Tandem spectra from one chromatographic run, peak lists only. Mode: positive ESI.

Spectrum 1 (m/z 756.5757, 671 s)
225.0446 38
236.1495 28
299.0631 100
300.0650 30
341.0161 24
355.0721 37
359.0291 66
415.0390 48
416.0372 25
429.0848 28
496.3672 22
498.3790 79
503.1115 23
671.5305 25

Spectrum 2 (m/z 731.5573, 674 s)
235.1563 10
236.1534 25
342.2640 10
447.2963 10
472.3634 100
473.3690 24
474.3747 28
498.3806 33
621.4742 16
621.5110 11
643.4907 25
644.4968 11
729.4680 12
731.5597 20

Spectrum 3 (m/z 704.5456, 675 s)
286.1443 49
304.1580 40
305.1552 34
322.1656 90
350.1600 40
377.3219 94
378.3243 36
434.2830 28
446.3436 83
462.2843 35
470.3478 37
474.3841 100
498.3763 28
704.5476 33

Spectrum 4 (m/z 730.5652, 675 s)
200.1377 13
236.1488 13
241.1685 12
472.3596 40
474.3677 27
496.3634 15
498.3812 21
599.5142 18
601.5148 15
621.4833 38
643.4931 100
644.4944 14
727.5229 25
728.4735 22

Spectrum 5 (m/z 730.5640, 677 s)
236.1476 25
454.3591 17
461.2173 16
472.3654 76
474.3787 51
478.3640 14
496.3645 19
498.3837 85
578.4030 17
621.4934 22
643.4927 100
645.5026 27
718.4807 14
730.5637 49

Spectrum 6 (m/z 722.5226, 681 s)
439.2007 7
495.2665 71
496.2681 21
497.2708 6
551.3300 87
552.3321 39
553.3320 6
607.3928 77
608.3955 42
609.3950 5
663.4507 26
664.4615 13
685.4355 100
686.4239 4

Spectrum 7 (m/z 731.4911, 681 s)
236.1483 15
472.3627 25
473.3620 12
480.3734 18
495.2658 27
498.3754 26
499.3748 11
551.3295 40
607.3908 23
643.4864 21
645.5090 11
686.4368 58
687.4423 100
688.4412 23

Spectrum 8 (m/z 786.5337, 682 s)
495.2713 39
496.2693 13
551.3298 55
552.3350 37
553.3441 10
607.3896 100
608.3939 15
663.4468 17
664.4630 9
695.5289 15
696.5308 11
708.5485 7
783.5891 11
784.5995 7

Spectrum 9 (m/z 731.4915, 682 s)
472.3782 27
495.2687 21
496.3646 15
498.3867 10
551.3246 44
607.3892 11
621.4772 14
643.4968 17
645.5021 12
647.4118 10
658.5443 10
686.4517 80
687.4422 100
688.4338 25

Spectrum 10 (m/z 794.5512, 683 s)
222.0123 9
265.2524 15
495.2659 38
496.2768 18
523.3969 11
551.3307 80
552.3284 14
553.3330 13
577.5157 17
607.3907 100
608.4014 48
609.4013 12
663.4535 45
664.4498 22

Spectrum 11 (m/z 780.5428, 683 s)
184.0736 34
223.0634 14
495.2652 23
496.2706 11
551.3304 52
552.3287 23
607.3939 100
608.3964 26
663.4492 36
665.4631 12
695.5215 62
696.5227 22
696.5560 12
778.5978 15

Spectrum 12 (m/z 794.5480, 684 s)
265.2531 10
495.2688 39
496.2758 15
523.3994 23
524.4166 11
539.3722 11
551.3289 76
553.3279 12
577.5234 14
607.3909 100
608.3846 14
609.3954 11
663.4500 25
665.4559 12

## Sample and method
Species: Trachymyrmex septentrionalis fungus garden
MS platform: maXis
Extract: dichloromethane/methanol
Material: fungus garden
Method: C18 reversed phase, ESI, maXis Q-TOF
Project: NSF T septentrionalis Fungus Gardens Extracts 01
